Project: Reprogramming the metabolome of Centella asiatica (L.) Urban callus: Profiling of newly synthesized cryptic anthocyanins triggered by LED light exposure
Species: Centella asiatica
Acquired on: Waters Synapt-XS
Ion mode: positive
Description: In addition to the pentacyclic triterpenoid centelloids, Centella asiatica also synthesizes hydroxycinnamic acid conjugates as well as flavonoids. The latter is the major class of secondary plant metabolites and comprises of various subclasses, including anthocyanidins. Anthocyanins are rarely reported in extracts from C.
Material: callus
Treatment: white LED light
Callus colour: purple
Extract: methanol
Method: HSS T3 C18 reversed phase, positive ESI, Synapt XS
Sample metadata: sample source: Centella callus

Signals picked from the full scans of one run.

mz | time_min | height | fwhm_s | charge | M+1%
190.997 | 0.73 | 3.6e2 | 2 | - | -
279.118 | 0.73 | 5.5e2 | 3 | - | -
168.128 | 0.73 | 2.4e2 | 2 | - | -
317.075 | 0.74 | 3.9e2 | 3 | - | -
320.892 | 0.74 | 5.4e2 | 2 | - | -
320.897 | 0.75 | 5.2e2 | 1 | - | -
336.878 | 0.75 | 3.5e2 | 1 | - | -
207.070 | 0.75 | 3.0e2 | 2 | - | -
322.893 | 0.75 | 2.4e2 | 2 | - | -
404.865 | 0.75 | 2.2e2 | 1 | - | -
390.984 | 0.75 | 4.7e2 | 3 | - | -
375.005 | 0.75 | 4.4e2 | 2 | - | -
488.833 | 0.75 | 2.6e2 | 2 | - | -
291.040 | 0.75 | 2.2e2 | 1 | - | -
225.042 | 0.75 | 2.2e2 | 3 | - | -
309.149 | 0.76 | 2.4e2 | 3 | - | -
678.766 | 0.76 | 3.8e2 | 3 | - | -
185.085 | 0.76 | 2.5e2 | 3 | - | -
166.085 | 0.76 | 1.9e2 | 3 | - | -
428.857 | 0.76 | 3.2e2 | 3 | - | -
307.010 | 0.76 | 3.2e2 | 3 | - | -
578.825 | 0.76 | 2.3e2 | 3 | - | -
165.091 | 0.76 | 2.2e2 | 1 | - | -
626.906 | 0.76 | 2.1e2 | 2 | - | -
192.928 | 0.76 | 1.9e2 | 2 | - | -
864.672 | 0.76 | 1.9e2 | 3 | - | -
787.693 | 0.76 | 1.9e2 | 3 | - | -
458.981 | 0.76 | 1.8e2 | 2 | - | -
626.922 | 0.76 | 1.8e2 | 2 | - | -
443.844 | 0.76 | 1.8e2 | 2 | - | -
512.826 | 0.77 | 5.4e2 | 3 | - | -
494.848 | 0.77 | 3.4e2 | 3 | - | -
596.791 | 0.77 | 3.2e2 | 2 | - | -
680.768 | 0.77 | 2.9e2 | 3 | - | -
530.796 | 0.77 | 2.5e2 | 2 | - | -
778.709 | 0.77 | 2.4e2 | 3 | - | -
762.742 | 0.77 | 2.3e2 | 3 | - | -
712.700 | 0.77 | 2.3e2 | 1 | - | -
712.715 | 0.77 | 2.2e2 | 3 | - | -
846.718 | 0.77 | 1.8e2 | 1 | - | -
948.651 | 0.77 | 1.8e2 | 3 | - | -
410.882 | 0.77 | 2.4e2 | 2 | - | -
862.666 | 0.77 | 2.1e2 | 2 | - | -
662.785 | 0.77 | 1.9e2 | 3 | - | -
459.812 | 0.77 | 1.9e2 | 3 | - | -
914.677 | 0.77 | 1.8e2 | 2 | - | -
710.702 | 0.77 | 2.1e2 | 2 | - | -
392.982 | 0.77 | 1.8e2 | 1 | - | -
294.870 | 0.78 | 5.8e2 | 3 | - | -
532.762 | 0.78 | 4.9e2 | 2 | - | -
548.742 | 0.78 | 4.3e2 | 1 | - | -
382.797 | 0.78 | 4.0e2 | 1 | - | -
450.787 | 0.78 | 2.4e2 | 2 | - | -
600.755 | 0.78 | 2.3e2 | 1 | - | -
375.248 | 0.78 | 2.2e2 | 3 | - | -
794.679 | 0.78 | 1.9e2 | 3 | 1 | 43
784.682 | 0.78 | 1.8e2 | 1 | - | -
448.792 | 0.78 | 5.7e2 | 1 | - | -
296.824 | 0.78 | 5.6e2 | 2 | - | -
616.729 | 0.78 | 4.8e2 | 2 | - | -
196.887 | 0.78 | 4.0e2 | 1 | - | -
702.703 | 0.78 | 2.7e2 | 1 | - | -
516.781 | 0.78 | 2.6e2 | 1 | - | -
700.702 | 0.78 | 2.6e2 | 1 | - | -
462.810 | 0.78 | 2.4e2 | 3 | - | -
530.804 | 0.78 | 2.3e2 | 3 | - | -
632.720 | 0.78 | 2.2e2 | 1 | - | -
174.900 | 0.78 | 2.1e2 | 1 | - | -
550.733 | 0.78 | 2.0e2 | 1 | - | -
764.735 | 0.78 | 2.0e2 | 3 | - | -
278.897 | 0.78 | 1.9e2 | 2 | - | -
800.651 | 0.78 | 1.8e2 | 1 | - | -
694.740 | 0.79 | 5.2e2 | 3 | - | -
628.753 | 0.79 | 3.9e2 | 3 | - | -
612.777 | 0.79 | 3.9e2 | 4 | - | -
696.740 | 0.79 | 3.3e2 | 2 | - | -
710.716 | 0.79 | 3.0e2 | 1 | - | -
527.820 | 0.79 | 1.9e2 | 3 | - | -
628.741 | 0.79 | 4.6e2 | 3 | - | -
596.795 | 0.79 | 3.3e2 | 3 | - | -
443.834 | 0.79 | 2.0e2 | 2 | - | -
260.922 | 0.79 | 1.8e2 | 3 | - | -
399.948 | 0.79 | 3.6e2 | 1 | - | -
462.802 | 0.79 | 2.4e2 | 1 | - | -
567.884 | 0.79 | 2.0e2 | 1 | - | -
486.982 | 0.80 | 5.6e2 | 1 | - | -
586.925 | 0.80 | 5.6e2 | 1 | - | -
337.019 | 0.80 | 5.2e2 | 1 | - | -
654.912 | 0.80 | 4.1e2 | 1 | - | -
196.064 | 0.80 | 3.4e2 | 1 | - | -
488.979 | 0.80 | 2.7e2 | 1 | - | -
588.926 | 0.80 | 2.3e2 | 1 | - | -
656.917 | 0.80 | 2.2e2 | 1 | - | -
483.915 | 0.80 | 2.1e2 | 1 | - | -
420.989 | 0.80 | 5.0e2 | 1 | - | -
227.136 | 0.80 | 3.8e2 | 1 | - | -
375.240 | 0.81 | 1.8e2 | 2 | - | -
102.064 | 0.81 | 2.6e2 | 4 | - | -
279.011 | 0.82 | 4.0e2 | 1 | - | -
294.883 | 0.82 | 2.7e2 | 2 | - | -
300.123 | 0.82 | 2.0e2 | 1 | - | -
171.031 | 0.82 | 4.6e2 | 1 | - | -
304.177 | 0.82 | 4.1e2 | 2 | - | -
294.877 | 0.82 | 3.3e2 | 2 | - | -
472.921 | 0.82 | 2.2e2 | 3 | - | -
528.813 | 0.82 | 1.8e2 | 1 | - | -
373.063 | 0.82 | 5.4e2 | 3 | - | -
224.136 | 0.82 | 5.1e2 | 2 | - | -
366.115 | 0.82 | 3.9e2 | 1 | - | -
446.802 | 0.82 | 2.7e2 | 1 | - | -
176.909 | 0.82 | 2.6e2 | 3 | - | -
544.798 | 0.82 | 1.9e2 | 2 | - | -
336.979 | 0.83 | 4.8e2 | 3 | - | -
335.103 | 0.83 | 4.2e2 | 2 | - | -
266.183 | 0.83 | 3.6e2 | 1 | - | -
544.785 | 0.83 | 2.8e2 | 1 | - | -
506.827 | 0.83 | 1.9e2 | 1 | - | -
544.772 | 0.84 | 2.0e2 | 3 | - | -
411.029 | 0.84 | 1.8e2 | 1 | - | -
305.006 | 0.84 | 2.3e2 | 2 | - | -
293.170 | 0.85 | 3.5e2 | 1 | - | -
216.081 | 0.85 | 3.4e2 | 2 | - | -
407.141 | 0.85 | 3.2e2 | 2 | - | -
418.983 | 0.85 | 2.1e2 | 2 | - | -
350.112 | 0.85 | 2.6e2 | 2 | - | -
290.173 | 0.89 | 2.8e2 | 1 | - | -
309.084 | 0.89 | 2.1e2 | 5 | - | -
252.131 | 0.90 | 5.3e2 | 2 | - | -
156.090 | 0.90 | 5.2e2 | 4 | - | -
231.117 | 0.90 | 4.8e2 | 2 | - | -
275.074 | 0.90 | 3.9e2 | 2 | - | -
282.135 | 0.90 | 3.7e2 | 2 | - | -
282.149 | 0.90 | 3.5e2 | 2 | - | -
243.167 | 0.91 | 3.8e2 | 2 | - | -
177.074 | 0.91 | 2.3e2 | 1 | - | -
448.204 | 0.91 | 3.4e2 | 2 | - | -
490.217 | 0.91 | 2.6e2 | 3 | - | -
464.187 | 0.92 | 5.1e2 | 2 | 1 | 21
181.065 | 0.92 | 4.5e2 | 2 | - | -
249.059 | 0.92 | 5.7e2 | 3 | - | -
309.157 | 0.92 | 4.8e2 | 2 | - | -
211.079 | 0.92 | 4.0e2 | 2 | - | -
225.094 | 0.92 | 3.5e2 | 2 | - | -
432.215 | 0.92 | 3.5e2 | 2 | - | -
526.173 | 0.92 | 3.5e2 | 1 | - | -
666.305 | 0.92 | 3.4e2 | 1 | - | -
423.125 | 0.92 | 3.4e2 | 2 | - | -
684.303 | 0.92 | 2.9e2 | 2 | - | -
527.210 | 0.92 | 2.8e2 | 2 | - | -
127.049 | 0.92 | 2.7e2 | 2 | - | -
849.318 | 0.92 | 2.5e2 | 1 | - | -
650.276 | 0.92 | 1.8e2 | 1 | - | -
284.104 | 0.92 | 5.5e2 | 6 | - | -
199.076 | 0.92 | 5.2e2 | 2 | - | -
432.205 | 0.92 | 4.9e2 | 1 | - | -
527.199 | 0.92 | 4.3e2 | 2 | - | -
235.080 | 0.92 | 3.3e2 | 2 | - | -
176.132 | 0.92 | 3.0e2 | 3 | - | -
523.259 | 0.92 | 2.9e2 | 2 | - | -
262.127 | 0.92 | 2.4e2 | 2 | - | -
186.140 | 0.93 | 5.1e2 | 1 | - | -
405.042 | 0.93 | 4.6e2 | 2 | - | -
304.186 | 0.93 | 3.1e2 | 1 | - | -
490.210 | 0.93 | 3.0e2 | 1 | - | -
200.062 | 0.93 | 2.4e2 | 3 | - | -
277.055 | 0.93 | 1.9e2 | 3 | - | -
723.257 | 0.93 | 1.8e2 | 2 | - | -
405.047 | 0.93 | 4.7e2 | 3 | - | -
176.116 | 0.93 | 2.3e2 | 1 | - | -
265.134 | 0.94 | 2.6e2 | 1 | - | -
192.072 | 0.94 | 2.2e2 | 3 | - | -
379.095 | 0.94 | 4.8e2 | 1 | 1 | 19
424.180 | 0.95 | 3.1e2 | 2 | - | -
358.171 | 0.95 | 1.8e2 | 1 | - | -
418.228 | 0.95 | 5.1e2 | 3 | - | -
325.187 | 0.95 | 3.1e2 | 2 | - | -
206.100 | 0.96 | 2.9e2 | 2 | - | -
173.106 | 0.96 | 3.6e2 | 1 | - | -
144.080 | 0.96 | 2.7e2 | 3 | - | -
517.052 | 0.96 | 1.9e2 | 2 | - | -
263.147 | 0.97 | 2.9e2 | 2 | - | -
348.099 | 0.97 | 2.8e2 | 2 | - | -
517.066 | 0.97 | 2.2e2 | 2 | - | -
242.133 | 0.97 | 1.9e2 | 1 | - | -
266.147 | 0.97 | 5.7e2 | 2 | - | -
351.097 | 0.97 | 2.6e2 | 2 | - | -
482.067 | 0.97 | 2.1e2 | 2 | - | -
162.090 | 0.98 | 5.8e2 | 2 | - | -
310.140 | 0.98 | 5.4e2 | 2 | - | -
302.046 | 0.98 | 3.3e2 | 1 | - | -
230.132 | 0.98 | 2.8e2 | 1 | - | -
670.171 | 0.98 | 2.5e2 | 1 | - | -
272.111 | 0.98 | 4.7e2 | 3 | - | -
187.052 | 0.98 | 3.0e2 | 1 | - | -
230.149 | 0.98 | 2.8e2 | 1 | - | -
493.102 | 0.98 | 2.5e2 | 1 | - | -
247.163 | 0.99 | 4.1e2 | 1 | - | -
244.154 | 0.99 | 3.4e2 | 1 | - | -
651.302 | 0.99 | 2.8e2 | 1 | - | -
439.179 | 0.99 | 2.5e2 | 1 | - | -
